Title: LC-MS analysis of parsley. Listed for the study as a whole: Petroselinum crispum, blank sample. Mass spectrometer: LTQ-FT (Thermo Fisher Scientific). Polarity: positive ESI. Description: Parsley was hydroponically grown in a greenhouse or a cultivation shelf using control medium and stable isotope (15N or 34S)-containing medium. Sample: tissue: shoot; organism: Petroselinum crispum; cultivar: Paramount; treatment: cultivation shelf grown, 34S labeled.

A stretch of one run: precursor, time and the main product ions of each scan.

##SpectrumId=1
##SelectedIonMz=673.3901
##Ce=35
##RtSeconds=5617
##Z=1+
mass/charge int
293.033 0.31
417.396 0.11
475.523 0.16
523.125 0.09
567.394 0.33
581.416 0.42
587.250 0.19
599.344 0.07
613.549 0.11
615.498 1.00
629.586 0.24
637.209 0.22
654.681 0.20
655.586 0.52
$$$$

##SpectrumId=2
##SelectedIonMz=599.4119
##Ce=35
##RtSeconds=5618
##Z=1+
mass/charge int
209.082 0.24
221.134 0.63
222.199 0.19
287.287 0.19
373.318 0.20
411.316 0.29
419.320 0.27
432.378 0.25
444.436 0.24
508.349 0.58
542.459 0.23
564.559 0.22
581.495 0.62
582.531 1.00
$$$$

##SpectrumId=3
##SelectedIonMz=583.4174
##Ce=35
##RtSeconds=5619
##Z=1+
mass/charge int
199.157 0.07
207.002 0.07
221.116 0.16
225.151 0.07
233.195 0.09
235.216 0.07
273.250 0.07
375.401 0.12
491.504 0.26
503.457 0.07
525.574 0.07
547.457 0.17
564.718 0.40
565.497 1.00
$$$$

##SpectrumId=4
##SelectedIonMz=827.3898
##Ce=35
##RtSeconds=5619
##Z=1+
mass/charge int
271.109 1.00
367.165 0.02
677.326 0.05
695.295 0.71
809.066 0.04
$$$$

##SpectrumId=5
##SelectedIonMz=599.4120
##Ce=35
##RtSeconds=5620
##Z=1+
mass/charge int
203.150 0.12
221.180 0.31
222.168 0.24
323.216 0.11
391.442 0.18
392.454 0.11
419.263 0.11
500.458 0.11
508.535 0.25
523.143 0.12
544.488 0.12
564.619 0.17
581.741 0.63
582.482 1.00
$$$$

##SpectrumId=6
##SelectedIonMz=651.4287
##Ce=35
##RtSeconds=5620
mass/charge int
271.082 1.00
433.192 0.05
475.231 0.04
519.154 0.75
565.249 0.07
632.690 0.03
633.516 0.03
$$$$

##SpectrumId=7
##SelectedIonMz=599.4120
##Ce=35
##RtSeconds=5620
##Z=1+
mass/charge int
207.183 0.08
221.110 0.08
357.135 0.08
367.223 0.07
411.443 0.12
412.272 0.09
415.279 0.06
427.390 0.07
442.481 0.07
509.466 0.10
521.554 0.09
565.529 0.17
582.556 0.21
583.424 1.00
$$$$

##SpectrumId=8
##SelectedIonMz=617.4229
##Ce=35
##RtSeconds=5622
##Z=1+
mass/charge int
195.160 0.04
209.114 0.05
221.253 0.05
223.170 0.04
299.348 0.04
377.384 0.04
391.397 0.07
431.353 0.20
499.423 0.05
541.532 0.04
559.568 0.07
581.441 0.13
598.843 0.10
599.490 1.00
$$$$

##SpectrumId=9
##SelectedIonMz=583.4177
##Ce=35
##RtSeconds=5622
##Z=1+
mass/charge int
221.195 0.17
225.247 0.08
233.085 0.08
247.210 0.11
375.401 0.17
397.293 0.07
403.328 0.08
408.281 0.07
483.425 0.08
491.469 0.26
503.530 0.09
547.429 0.21
564.971 0.43
565.619 1.00
$$$$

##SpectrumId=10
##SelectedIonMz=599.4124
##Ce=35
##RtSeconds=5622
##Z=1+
mass/charge int
221.264 0.09
233.233 0.05
361.234 0.06
363.174 0.05
377.250 0.05
411.411 0.09
415.270 0.08
432.240 0.06
508.499 0.06
509.505 0.10
543.450 0.09
565.418 0.24
582.660 0.36
583.472 1.00
$$$$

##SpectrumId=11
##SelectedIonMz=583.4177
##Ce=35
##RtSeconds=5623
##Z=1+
mass/charge int
209.145 0.05
221.163 0.08
233.092 0.06
361.383 0.07
375.222 0.12
403.383 0.06
491.432 0.21
492.494 0.07
509.436 0.10
525.472 0.06
547.496 0.11
548.495 0.07
565.458 1.00
566.464 0.44
$$$$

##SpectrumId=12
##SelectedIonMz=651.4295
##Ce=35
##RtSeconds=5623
mass/charge int
271.097 1.00
403.283 0.03
433.223 0.06
475.109 0.05
519.225 0.70
565.211 0.06
632.672 0.03
633.429 0.03
$$$$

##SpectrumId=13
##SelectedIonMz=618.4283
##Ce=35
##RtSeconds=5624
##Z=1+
mass/charge int
221.064 0.11
225.227 0.10
233.235 0.06
255.273 0.06
271.211 0.07
275.328 0.06
377.441 0.09
431.446 0.16
490.471 0.07
525.342 0.09
581.575 0.14
582.466 0.47
599.441 1.00
600.551 0.56
$$$$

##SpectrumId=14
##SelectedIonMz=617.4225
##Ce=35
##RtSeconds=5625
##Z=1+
mass/charge int
207.151 0.04
209.145 0.05
221.181 0.07
223.118 0.04
225.075 0.06
365.267 0.05
377.289 0.08
389.297 0.04
391.422 0.07
431.461 0.22
559.552 0.07
581.472 0.13
598.892 0.27
599.577 1.00
$$$$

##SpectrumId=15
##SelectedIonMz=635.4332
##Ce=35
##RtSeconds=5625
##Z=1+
mass/charge int
208.892 0.06
214.985 0.07
323.079 0.06
365.363 0.07
381.766 0.09
384.119 0.08
410.828 0.06
449.287 0.09
462.663 0.07
530.191 0.06
581.548 0.07
599.598 0.46
616.514 0.50
617.396 1.00
$$$$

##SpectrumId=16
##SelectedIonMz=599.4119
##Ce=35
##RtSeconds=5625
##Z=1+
mass/charge int
207.038 0.06
221.128 0.17
233.177 0.08
361.258 0.08
378.306 0.06
397.476 0.09
411.339 0.06
415.485 0.09
508.984 0.12
543.361 0.05
558.330 0.05
565.475 0.33
582.518 0.24
583.445 1.00
$$$$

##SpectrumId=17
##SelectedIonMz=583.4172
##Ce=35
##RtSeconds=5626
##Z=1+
mass/charge int
207.226 0.04
221.127 0.11
301.330 0.05
357.309 0.06
375.453 0.09
403.462 0.05
415.387 0.05
491.427 0.18
492.525 0.05
509.535 0.06
525.458 0.04
547.562 0.10
565.473 1.00
566.491 0.36
$$$$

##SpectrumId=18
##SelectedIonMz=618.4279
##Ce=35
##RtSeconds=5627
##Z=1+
mass/charge int
221.068 0.09
225.170 0.06
233.239 0.06
299.334 0.05
365.308 0.06
377.333 0.07
399.409 0.05
414.391 0.07
431.406 0.19
559.566 0.09
581.629 0.16
582.545 0.29
599.449 1.00
600.463 0.40
$$$$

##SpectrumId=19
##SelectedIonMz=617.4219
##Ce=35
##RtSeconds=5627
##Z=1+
mass/charge int
221.119 0.09
225.081 0.07
263.188 0.05
377.404 0.07
391.370 0.05
431.335 0.25
525.421 0.05
541.589 0.04
559.435 0.10
563.512 0.04
575.635 0.04
581.508 0.15
598.962 0.34
599.646 1.00
$$$$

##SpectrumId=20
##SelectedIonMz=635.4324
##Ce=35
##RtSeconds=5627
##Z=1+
mass/charge int
220.778 0.06
297.353 0.06
299.194 0.10
344.309 0.07
364.333 0.06
381.360 0.07
448.714 0.07
488.433 0.05
535.469 0.07
581.403 0.12
592.646 0.07
599.359 0.32
616.190 0.09
617.335 1.00
$$$$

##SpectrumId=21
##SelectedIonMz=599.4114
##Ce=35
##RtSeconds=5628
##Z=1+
mass/charge int
209.172 0.11
221.123 0.33
233.099 0.08
299.273 0.12
365.328 0.09
377.301 0.13
391.264 0.24
419.225 0.16
431.356 0.25
499.423 0.10
507.498 0.40
541.453 0.18
563.601 0.10
581.453 1.00
$$$$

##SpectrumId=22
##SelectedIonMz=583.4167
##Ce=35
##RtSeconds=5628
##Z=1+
mass/charge int
207.165 0.05
221.164 0.10
233.163 0.05
357.383 0.05
361.403 0.07
375.398 0.06
403.430 0.05
491.438 0.20
492.474 0.06
503.347 0.05
525.499 0.06
547.562 0.13
565.495 1.00
566.423 0.39
$$$$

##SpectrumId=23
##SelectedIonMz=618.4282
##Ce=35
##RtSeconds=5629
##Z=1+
mass/charge int
209.126 0.06
221.186 0.07
222.996 0.06
225.171 0.09
299.329 0.06
383.327 0.07
391.250 0.06
430.862 0.06
431.496 0.10
559.424 0.10
581.580 0.16
582.565 0.38
599.470 1.00
600.547 0.47
$$$$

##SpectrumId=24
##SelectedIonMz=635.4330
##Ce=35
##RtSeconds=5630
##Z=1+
mass/charge int
271.120 0.10
288.070 0.08
309.313 0.08
365.017 0.07
381.376 0.18
437.962 0.08
495.746 0.06
537.488 0.09
591.408 0.07
598.443 0.12
599.378 0.29
616.688 0.76
617.477 1.00
618.147 0.09
$$$$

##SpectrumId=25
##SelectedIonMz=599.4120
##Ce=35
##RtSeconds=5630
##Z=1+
mass/charge int
209.209 0.08
221.136 0.23
299.241 0.11
365.355 0.13
373.405 0.09
377.395 0.10
391.395 0.21
419.153 0.14
431.392 0.15
507.464 0.45
541.460 0.18
543.442 0.08
563.422 0.15
581.437 1.00
$$$$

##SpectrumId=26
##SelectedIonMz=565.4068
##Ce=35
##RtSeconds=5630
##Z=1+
mass/charge int
209.215 0.08
221.172 0.13
235.297 0.08
271.132 1.00
301.370 0.08
357.331 0.09
385.253 0.09
397.372 0.08
433.148 0.39
465.487 0.08
473.416 0.31
507.515 0.09
509.470 0.10
547.298 0.81
$$$$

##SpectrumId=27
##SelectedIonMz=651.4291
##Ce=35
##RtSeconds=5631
mass/charge int
271.059 1.00
403.267 0.02
433.199 0.06
475.221 0.03
519.135 0.66
565.189 0.05
633.549 0.05
$$$$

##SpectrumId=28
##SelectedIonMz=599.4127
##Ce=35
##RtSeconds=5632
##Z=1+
mass/charge int
207.181 0.06
221.181 0.27
233.144 0.11
261.234 0.07
275.247 0.07
287.257 0.07
377.408 0.12
391.474 0.17
431.425 0.17
507.366 0.28
541.542 0.12
543.403 0.11
563.470 0.14
581.453 1.00
$$$$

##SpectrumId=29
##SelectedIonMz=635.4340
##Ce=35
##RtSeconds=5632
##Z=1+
mass/charge int
191.194 0.11
245.098 0.14
319.345 0.11
335.894 0.14
404.297 0.11
464.478 0.13
467.498 0.11
469.892 0.10
483.825 0.26
562.339 0.10
599.746 0.13
600.610 0.25
617.934 1.00
618.810 0.43
$$$$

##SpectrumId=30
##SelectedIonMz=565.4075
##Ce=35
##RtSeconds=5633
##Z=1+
mass/charge int
209.233 0.10
220.973 0.15
265.223 0.12
271.147 1.00
331.370 0.10
357.400 0.15
433.102 0.45
465.511 0.17
473.353 0.38
491.549 0.12
509.454 0.11
523.577 0.09
546.843 0.44
547.606 0.69
$$$$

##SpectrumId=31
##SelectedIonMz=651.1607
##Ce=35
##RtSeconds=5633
mass/charge int
271.073 1.00
403.298 0.03
433.096 0.06
475.250 0.03
519.130 0.67
565.180 0.07
632.478 0.02
$$$$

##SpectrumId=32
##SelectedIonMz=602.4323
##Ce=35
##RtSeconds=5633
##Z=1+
mass/charge int
225.136 0.12
253.190 0.05
275.332 0.06
303.342 0.06
343.343 0.06
480.661 0.07
491.542 0.07
504.420 0.05
506.958 0.06
544.713 0.11
566.500 0.23
583.630 0.47
584.382 1.00
585.192 0.06
$$$$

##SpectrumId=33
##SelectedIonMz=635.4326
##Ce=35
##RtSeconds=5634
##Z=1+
mass/charge int
247.080 0.19
323.009 0.16
495.475 0.33
518.171 0.21
530.150 0.28
534.336 0.24
577.708 0.39
590.526 0.35
604.538 0.16
606.613 0.18
615.010 0.42
617.963 0.53
618.618 1.00
619.692 0.27
$$$$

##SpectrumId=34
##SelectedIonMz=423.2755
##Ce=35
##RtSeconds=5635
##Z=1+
mass/charge int
147.032 0.03
241.245 0.07
243.160 0.06
259.218 0.13
261.180 0.11
277.309 0.06
291.326 0.04
303.308 0.09
321.135 0.06
333.403 0.04
351.237 0.07
369.409 0.21
387.339 0.45
405.267 1.00
$$$$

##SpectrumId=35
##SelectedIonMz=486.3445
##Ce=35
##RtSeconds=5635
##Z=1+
mass/charge int
165.043 0.14
233.815 0.15
301.306 0.15
309.318 0.17
369.380 0.20
387.372 1.00
401.420 0.15
405.391 0.41
423.351 0.66
443.543 0.10
446.038 0.12
451.249 0.12
468.208 0.19
469.495 0.38
$$$$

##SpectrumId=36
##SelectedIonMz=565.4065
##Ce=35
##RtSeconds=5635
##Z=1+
mass/charge int
221.226 0.12
271.141 1.00
299.317 0.08
331.368 0.10
345.333 0.09
357.314 0.10
433.141 0.43
465.479 0.10
473.463 0.24
507.334 0.11
509.504 0.14
519.328 0.10
546.751 0.19
547.433 0.52
$$$$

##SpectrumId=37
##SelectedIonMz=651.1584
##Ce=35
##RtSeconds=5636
mass/charge int
271.150 1.00
403.178 0.03
433.130 0.05
475.137 0.04
519.224 0.61
565.076 0.06
632.451 0.02
$$$$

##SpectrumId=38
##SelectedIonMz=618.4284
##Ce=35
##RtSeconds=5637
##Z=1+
mass/charge int
221.088 0.14
225.130 0.17
233.232 0.17
234.136 0.17
247.109 0.13
269.192 0.13
384.433 0.12
432.377 0.13
503.507 0.13
568.581 0.16
582.453 0.41
583.531 0.85
600.469 0.36
601.541 1.00
$$$$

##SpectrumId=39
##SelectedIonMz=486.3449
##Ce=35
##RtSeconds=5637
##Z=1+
mass/charge int
310.350 0.08
330.334 0.09
369.382 0.22
387.446 0.64
400.711 0.07
405.321 1.00
419.233 0.10
423.241 0.28
440.050 0.15
443.667 0.11
457.520 0.19
459.425 0.09
468.085 0.07
477.527 0.07
$$$$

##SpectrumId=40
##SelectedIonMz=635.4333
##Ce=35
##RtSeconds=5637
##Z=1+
mass/charge int
221.002 0.18
271.212 0.14
281.897 0.13
383.353 0.27
401.672 0.51
530.396 0.13
579.350 0.16
592.414 0.14
600.674 0.13
608.945 0.13
609.619 0.16
618.487 1.00
619.808 0.17
627.346 0.32
$$$$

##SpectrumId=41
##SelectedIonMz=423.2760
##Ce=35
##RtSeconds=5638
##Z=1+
mass/charge int
147.125 0.04
241.256 0.06
243.259 0.07
259.267 0.15
261.297 0.12
275.278 0.03
277.196 0.05
305.306 0.03
333.204 0.03
345.304 0.06
351.423 0.09
369.402 0.22
387.382 0.44
405.213 1.00
$$$$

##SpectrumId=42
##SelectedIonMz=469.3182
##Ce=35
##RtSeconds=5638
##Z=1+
mass/charge int
173.100 0.04
212.844 0.05
305.249 0.07
311.060 0.06
325.048 0.05
369.341 0.18
387.395 0.35
395.414 0.11
399.318 0.04
405.222 0.44
407.101 0.05
423.419 1.00
441.299 0.06
451.425 0.34
$$$$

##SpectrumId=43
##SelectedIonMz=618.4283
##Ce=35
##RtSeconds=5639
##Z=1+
mass/charge int
221.223 0.23
318.171 0.14
333.694 0.12
383.376 0.20
384.274 0.13
400.211 0.16
429.244 0.17
491.414 0.15
565.502 0.17
568.515 0.22
582.522 0.57
583.446 1.00
600.513 0.63
601.560 0.92
$$$$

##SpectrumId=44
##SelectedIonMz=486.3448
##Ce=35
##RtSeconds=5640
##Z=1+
mass/charge int
236.957 0.07
291.133 0.05
302.993 0.04
341.296 0.09
356.932 0.06
369.295 0.31
387.338 0.60
405.281 1.00
413.422 0.04
423.364 0.41
430.393 0.07
440.046 0.08
451.278 0.05
468.879 0.19
$$$$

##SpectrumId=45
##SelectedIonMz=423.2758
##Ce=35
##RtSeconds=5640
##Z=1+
mass/charge int
161.040 0.04
241.235 0.08
243.255 0.04
259.285 0.15
261.288 0.11
277.313 0.05
301.312 0.04
333.329 0.04
345.304 0.05
351.369 0.08
369.358 0.20
387.389 0.49
404.344 0.07
405.374 1.00
$$$$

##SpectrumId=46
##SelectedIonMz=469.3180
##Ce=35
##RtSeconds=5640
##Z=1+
mass/charge int
197.177 0.05
255.224 0.07
257.256 0.04
279.338 0.06
305.139 0.19
320.940 0.04
337.081 0.11
367.429 0.05
387.335 0.54
405.421 1.00
410.436 0.04
413.728 0.07
423.332 0.73
451.355 0.51
$$$$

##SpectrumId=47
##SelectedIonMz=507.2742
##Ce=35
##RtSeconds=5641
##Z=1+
mass/charge int
165.043 0.06
194.866 0.11
244.260 0.08
290.134 0.09
299.138 0.07
307.164 0.06
309.044 0.10
317.698 0.07
327.357 0.07
416.454 0.09
449.160 0.07
461.501 0.06
488.490 1.00
489.457 0.24
$$$$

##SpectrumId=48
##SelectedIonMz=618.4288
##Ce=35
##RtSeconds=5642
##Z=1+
mass/charge int
221.112 0.24
225.255 0.16
233.151 0.17
337.287 0.16
365.321 0.14
383.398 0.20
384.450 0.16
414.386 0.24
432.462 0.25
491.413 0.15
582.497 0.71
583.539 0.70
600.481 1.00
601.501 0.96
$$$$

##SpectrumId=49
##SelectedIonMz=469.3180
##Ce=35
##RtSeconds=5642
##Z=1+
mass/charge int
191.031 0.06
211.221 0.08
235.101 0.08
257.099 0.06
277.239 0.07
315.316 0.16
339.278 0.06
387.386 0.61
395.392 0.11
405.295 0.54
413.251 0.08
423.380 1.00
437.048 0.08
451.234 0.61
$$$$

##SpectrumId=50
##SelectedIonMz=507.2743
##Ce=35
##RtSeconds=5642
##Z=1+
mass/charge int
227.257 0.09
255.759 0.12
293.233 0.08
317.251 0.09
327.093 0.16
344.100 0.12
345.319 0.15
379.439 0.10
407.101 0.09
447.291 0.13
448.490 0.12
473.263 0.08
488.514 1.00
489.406 0.91
$$$$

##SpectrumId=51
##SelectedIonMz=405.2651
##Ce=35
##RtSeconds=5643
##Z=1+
mass/charge int
275.295 0.04
279.332 0.03
289.248 0.03
301.258 0.03
303.368 0.03
315.361 0.06
319.320 0.08
327.313 0.05
333.364 0.05
341.335 0.07
345.398 0.14
351.282 0.14
369.274 0.52
387.288 1.00
$$$$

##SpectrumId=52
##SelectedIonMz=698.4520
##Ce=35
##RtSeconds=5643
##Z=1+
mass/charge int
307.172 0.02
483.560 0.09
487.452 0.03
501.400 1.00
519.359 0.04
521.941 0.02
599.535 0.06
600.568 0.04
627.443 0.04
645.517 0.43
651.963 0.03
663.361 0.11
680.286 0.06
681.264 0.03
$$$$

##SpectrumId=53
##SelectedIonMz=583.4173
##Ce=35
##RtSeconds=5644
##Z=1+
mass/charge int
221.095 0.08
225.157 0.04
261.278 0.04
283.329 0.04
343.355 0.04
397.430 0.04
403.322 0.06
415.430 0.07
491.529 0.12
509.542 0.06
525.503 0.06
547.435 0.11
564.908 0.25
565.571 1.00
$$$$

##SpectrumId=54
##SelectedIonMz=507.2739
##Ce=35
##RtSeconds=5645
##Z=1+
mass/charge int
214.116 0.11
224.155 0.14
254.250 0.08
317.385 0.08
329.711 0.11
341.273 0.10
343.832 0.18
396.120 0.11
401.309 0.09
433.531 0.10
460.438 0.08
470.370 0.08
488.435 1.00
489.413 0.37
$$$$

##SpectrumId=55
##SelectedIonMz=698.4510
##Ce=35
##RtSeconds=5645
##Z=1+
mass/charge int
307.355 0.03
483.415 0.07
501.485 1.00
599.651 0.09
600.592 0.02
645.495 0.55
663.511 0.13
680.524 0.07
$$$$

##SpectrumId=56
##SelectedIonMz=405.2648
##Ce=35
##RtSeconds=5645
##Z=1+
mass/charge int
259.305 0.04
277.266 0.03
291.300 0.03
301.218 0.04
315.260 0.09
319.265 0.08
327.267 0.05
333.397 0.08
341.344 0.05
345.297 0.17
351.315 0.10
359.313 0.05
369.302 0.51
387.281 1.00
$$$$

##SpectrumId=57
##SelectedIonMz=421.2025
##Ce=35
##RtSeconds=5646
mass/charge int
162.976 0.12
176.972 0.18
187.064 0.12
201.129 0.15
217.153 0.12
219.137 0.15
233.078 0.17
245.039 0.73
247.154 0.34
261.056 0.12
299.131 0.32
319.262 0.13
337.286 0.32
403.315 1.00
$$$$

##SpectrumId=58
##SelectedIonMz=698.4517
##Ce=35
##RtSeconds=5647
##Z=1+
mass/charge int
391.408 0.02
483.483 0.06
487.516 0.04
501.495 1.00
599.428 0.04
609.383 0.03
627.477 0.08
645.516 0.46
663.122 0.14
663.812 0.02
666.569 0.03
680.469 0.05
$$$$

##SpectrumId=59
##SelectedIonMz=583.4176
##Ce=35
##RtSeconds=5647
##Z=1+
mass/charge int
207.076 0.07
221.079 0.09
225.232 0.06
287.145 0.04
335.414 0.05
375.433 0.05
403.371 0.11
491.572 0.12
503.576 0.04
509.399 0.06
525.401 0.05
547.584 0.19
564.833 0.30
565.500 1.00
$$$$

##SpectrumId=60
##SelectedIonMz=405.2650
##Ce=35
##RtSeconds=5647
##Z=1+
mass/charge int
259.316 0.03
277.251 0.03
289.325 0.04
301.338 0.05
303.262 0.04
315.293 0.06
319.388 0.06
327.365 0.05
333.381 0.06
341.262 0.04
345.315 0.16
351.336 0.17
369.340 0.55
387.350 1.00
$$$$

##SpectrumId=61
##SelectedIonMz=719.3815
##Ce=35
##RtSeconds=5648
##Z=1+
mass/charge int
244.265 0.10
369.446 0.26
387.424 0.97
388.466 0.10
405.300 0.53
469.234 0.25
475.434 0.34
507.341 0.57
521.538 0.10
557.369 0.08
615.276 0.12
682.650 0.46
700.488 1.00
701.519 0.48
$$$$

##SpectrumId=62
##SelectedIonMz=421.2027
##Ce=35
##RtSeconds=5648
mass/charge int
163.049 0.09
177.065 0.18
187.006 0.12
201.005 0.14
217.095 0.12
219.077 0.12
233.140 0.19
245.050 0.76
247.151 0.29
261.088 0.14
299.166 0.32
319.281 0.15
337.183 0.30
403.255 1.00
$$$$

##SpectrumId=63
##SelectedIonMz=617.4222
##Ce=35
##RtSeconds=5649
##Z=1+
mass/charge int
221.185 0.03
223.027 0.03
225.069 0.05
287.317 0.03
355.415 0.02
377.358 0.05
391.251 0.04
431.431 0.17
499.453 0.04
523.593 0.02
559.489 0.08
581.427 0.11
598.751 0.13
599.568 1.00
$$$$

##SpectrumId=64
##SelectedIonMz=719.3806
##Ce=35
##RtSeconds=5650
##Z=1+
mass/charge int
369.385 0.38
370.924 0.08
387.412 0.42
405.384 0.47
423.056 0.20
445.751 0.08
469.487 0.10
475.522 0.17
507.406 0.58
599.416 0.11
682.530 0.14
683.561 0.12
700.534 1.00
701.540 0.28
$$$$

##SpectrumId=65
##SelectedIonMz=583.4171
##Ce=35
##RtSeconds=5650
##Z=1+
mass/charge int
209.182 0.04
221.159 0.09
361.413 0.04
375.451 0.13
397.315 0.04
403.497 0.05
463.379 0.05
483.512 0.04
485.324 0.06
491.517 0.18
509.581 0.08
547.445 0.17
564.592 0.19
565.511 1.00
$$$$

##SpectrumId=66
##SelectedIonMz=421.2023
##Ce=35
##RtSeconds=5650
mass/charge int
163.005 0.10
177.102 0.16
187.133 0.10
201.137 0.11
217.118 0.10
219.085 0.08
233.075 0.13
245.030 0.60
247.171 0.26
261.129 0.12
299.070 0.25
319.242 0.14
337.279 0.26
403.310 1.00
$$$$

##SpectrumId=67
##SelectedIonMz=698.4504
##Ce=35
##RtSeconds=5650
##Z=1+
mass/charge int
483.516 0.10
487.426 0.05
501.429 1.00
502.511 0.12
519.538 0.02
600.697 0.02
627.373 0.03
645.419 0.61
646.526 0.08
662.735 0.03
663.335 0.11
664.312 0.04
680.676 0.05
681.701 0.10
$$$$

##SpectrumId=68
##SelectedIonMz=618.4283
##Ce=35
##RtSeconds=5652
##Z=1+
mass/charge int
209.165 0.08
221.139 0.10
223.103 0.08
225.208 0.11
233.193 0.08
289.257 0.06
383.286 0.06
431.381 0.24
490.446 0.07
559.539 0.07
581.590 0.16
582.472 0.37
599.436 1.00
600.438 0.66
$$$$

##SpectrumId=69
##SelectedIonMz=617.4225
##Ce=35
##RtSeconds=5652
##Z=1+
mass/charge int
221.232 0.03
223.169 0.02
225.048 0.05
263.263 0.02
331.338 0.03
364.256 0.03
377.406 0.04
391.245 0.04
431.371 0.17
523.538 0.03
525.391 0.04
559.559 0.07
581.453 0.11
599.357 1.00
$$$$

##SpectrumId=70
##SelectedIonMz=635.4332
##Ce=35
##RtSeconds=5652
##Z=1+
mass/charge int
217.231 0.10
271.109 0.10
378.316 0.09
401.152 0.14
477.485 0.11
483.716 0.12
502.544 0.15
523.349 0.15
535.396 0.12
541.195 0.09
598.531 0.11
599.511 0.30
616.655 0.96
617.523 1.00
$$$$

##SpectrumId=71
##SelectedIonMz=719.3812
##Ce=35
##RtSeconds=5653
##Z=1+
mass/charge int
303.228 0.11
351.284 0.11
369.255 0.53
387.319 0.89
405.271 0.77
423.307 0.43
469.376 0.14
507.377 0.61
512.747 0.11
563.262 0.10
581.281 0.17
682.570 0.15
700.562 1.00
701.465 0.52
$$$$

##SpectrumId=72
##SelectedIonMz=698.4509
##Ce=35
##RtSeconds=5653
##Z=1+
mass/charge int
307.268 0.04
409.320 0.02
413.213 0.03
483.504 0.07
501.453 1.00
502.524 0.07
609.475 0.03
627.498 0.04
645.419 0.48
646.417 0.05
662.791 0.02
663.427 0.17
680.399 0.02
681.583 0.05
$$$$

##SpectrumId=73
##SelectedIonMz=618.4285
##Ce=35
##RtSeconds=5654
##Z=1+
mass/charge int
221.202 0.11
225.139 0.10
247.226 0.08
273.231 0.06
363.423 0.07
365.400 0.06
431.331 0.17
432.386 0.07
490.352 0.07
559.553 0.06
581.793 0.16
582.589 0.38
599.463 1.00
600.567 0.72
$$$$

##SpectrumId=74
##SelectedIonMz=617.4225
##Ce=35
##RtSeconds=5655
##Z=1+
mass/charge int
221.124 0.09
275.115 0.05
331.360 0.05
364.320 0.05
377.271 0.04
389.318 0.05
391.422 0.07
431.373 0.19
525.530 0.05
541.402 0.04
559.478 0.13
581.524 0.15
598.755 0.20
599.551 1.00
$$$$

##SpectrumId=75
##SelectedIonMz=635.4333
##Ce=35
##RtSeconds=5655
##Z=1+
mass/charge int
238.807 0.06
271.207 0.10
327.283 0.06
342.198 0.08
400.895 0.17
443.350 0.07
475.304 0.06
501.562 0.30
513.458 0.07
582.571 0.06
591.253 0.31
599.508 0.24
616.418 0.27
617.397 1.00
$$$$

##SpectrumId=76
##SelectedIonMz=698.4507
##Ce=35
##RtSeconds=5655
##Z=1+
mass/charge int
307.266 0.04
483.510 0.08
501.397 1.00
502.467 0.08
519.563 0.03
627.534 0.05
645.420 0.56
646.490 0.04
663.215 0.15
$$$$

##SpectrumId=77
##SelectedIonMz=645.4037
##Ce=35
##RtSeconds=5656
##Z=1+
mass/charge int
269.218 0.18
307.213 0.11
323.318 0.14
339.302 0.13
341.252 0.33
359.266 0.15
395.424 0.13
415.437 0.19
433.429 0.50
501.356 0.09
571.248 0.16
609.470 0.80
626.870 0.09
627.487 1.00
$$$$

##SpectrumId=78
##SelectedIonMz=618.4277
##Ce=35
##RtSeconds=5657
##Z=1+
mass/charge int
209.179 0.07
221.147 0.10
261.274 0.07
364.319 0.08
383.247 0.07
414.411 0.08
431.390 0.22
432.275 0.10
490.461 0.09
564.460 0.07
581.642 0.17
582.412 0.43
599.424 1.00
600.409 0.79
$$$$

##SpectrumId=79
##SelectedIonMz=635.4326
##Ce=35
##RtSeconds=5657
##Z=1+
mass/charge int
183.048 0.08
335.350 0.10
385.455 0.13
401.289 0.24
467.438 0.09
496.657 0.14
535.956 0.13
569.860 0.09
575.646 0.07
580.563 0.10
581.550 0.14
599.505 0.24
600.333 0.07
617.400 1.00
$$$$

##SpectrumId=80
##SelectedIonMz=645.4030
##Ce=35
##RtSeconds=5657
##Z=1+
mass/charge int
269.226 0.18
323.323 0.13
341.355 0.24
359.309 0.23
377.297 0.07
395.344 0.09
397.490 0.07
415.349 0.18
433.337 0.34
501.457 0.07
571.503 0.08
591.560 0.09
609.477 0.60
627.418 1.00
$$$$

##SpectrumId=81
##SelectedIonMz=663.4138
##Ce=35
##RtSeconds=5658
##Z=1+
mass/charge int
267.288 0.04
433.303 0.03
495.544 0.04
501.505 0.16
503.409 0.03
519.304 0.05
551.316 0.49
607.353 1.00
609.601 0.04
627.525 0.09
645.049 0.08
645.664 0.30
$$$$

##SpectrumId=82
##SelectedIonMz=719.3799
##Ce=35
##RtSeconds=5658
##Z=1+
mass/charge int
388.361 0.14
405.459 0.19
406.401 0.24
469.359 0.47
470.420 0.10
475.661 0.13
507.302 1.00
508.186 0.15
553.407 0.07
571.527 0.07
588.607 0.06
666.521 0.08
701.532 0.44
702.409 0.10
$$$$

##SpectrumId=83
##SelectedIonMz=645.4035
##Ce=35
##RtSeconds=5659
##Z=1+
mass/charge int
269.209 0.21
307.299 0.09
323.325 0.11
339.321 0.09
341.292 0.23
359.384 0.12
377.291 0.07
395.291 0.09
397.437 0.08
415.425 0.15
433.376 0.32
591.503 0.10
609.522 0.45
627.413 1.00
$$$$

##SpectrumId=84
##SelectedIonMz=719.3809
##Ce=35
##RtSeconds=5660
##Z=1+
mass/charge int
370.256 0.06
388.410 0.16
424.409 0.08
469.308 0.29
507.326 1.00
508.544 0.14
564.213 0.07
599.607 0.06
673.316 0.06
674.313 0.04
696.320 0.08
701.464 0.07
702.481 0.17
710.720 0.08
$$$$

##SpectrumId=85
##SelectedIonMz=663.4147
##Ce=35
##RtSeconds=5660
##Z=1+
mass/charge int
267.003 0.04
307.346 0.05
411.189 0.03
413.147 0.03
451.441 0.03
495.291 0.04
501.398 0.17
519.534 0.06
551.432 0.40
607.463 1.00
609.464 0.03
627.402 0.16
644.822 0.04
645.484 0.43
$$$$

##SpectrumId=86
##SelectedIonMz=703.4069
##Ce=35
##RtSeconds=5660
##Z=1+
mass/charge int
453.357 0.28
491.365 1.00
$$$$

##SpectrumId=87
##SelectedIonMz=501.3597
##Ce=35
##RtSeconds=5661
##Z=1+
mass/charge int
149.098 0.09
159.084 0.11
177.132 0.07
195.131 0.37
215.214 0.12
269.239 0.11
289.253 0.12
391.359 0.41
403.330 0.09
409.460 1.00
427.452 0.28
445.443 0.16
465.396 0.17
483.441 0.90
$$$$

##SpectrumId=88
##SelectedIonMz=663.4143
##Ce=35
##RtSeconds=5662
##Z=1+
mass/charge int
269.161 0.02
413.404 0.02
433.315 0.02
445.067 0.02
477.397 0.02
483.440 0.02
495.375 0.05
501.559 0.15
519.509 0.04
551.361 0.33
607.324 1.00
609.524 0.05
627.447 0.13
645.394 0.53
$$$$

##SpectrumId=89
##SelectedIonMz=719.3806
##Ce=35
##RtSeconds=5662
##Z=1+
mass/charge int
352.393 0.04
388.185 0.04
424.491 0.04
469.279 0.23
487.381 0.03
491.521 0.04
507.292 1.00
508.321 0.14
523.371 0.04
525.125 0.03
580.868 0.04
668.401 0.04
700.936 0.05
701.653 0.23
$$$$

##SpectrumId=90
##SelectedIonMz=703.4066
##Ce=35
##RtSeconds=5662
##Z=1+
mass/charge int
453.291 0.25
491.347 1.00
$$$$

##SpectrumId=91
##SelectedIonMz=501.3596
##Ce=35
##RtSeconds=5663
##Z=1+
mass/charge int
159.070 0.18
195.172 0.31
215.225 0.11
253.235 0.09
269.250 0.12
289.358 0.09
391.453 0.37
409.477 1.00
427.409 0.22
445.510 0.10
447.270 0.08
465.517 0.10
482.862 0.10
483.483 0.72
$$$$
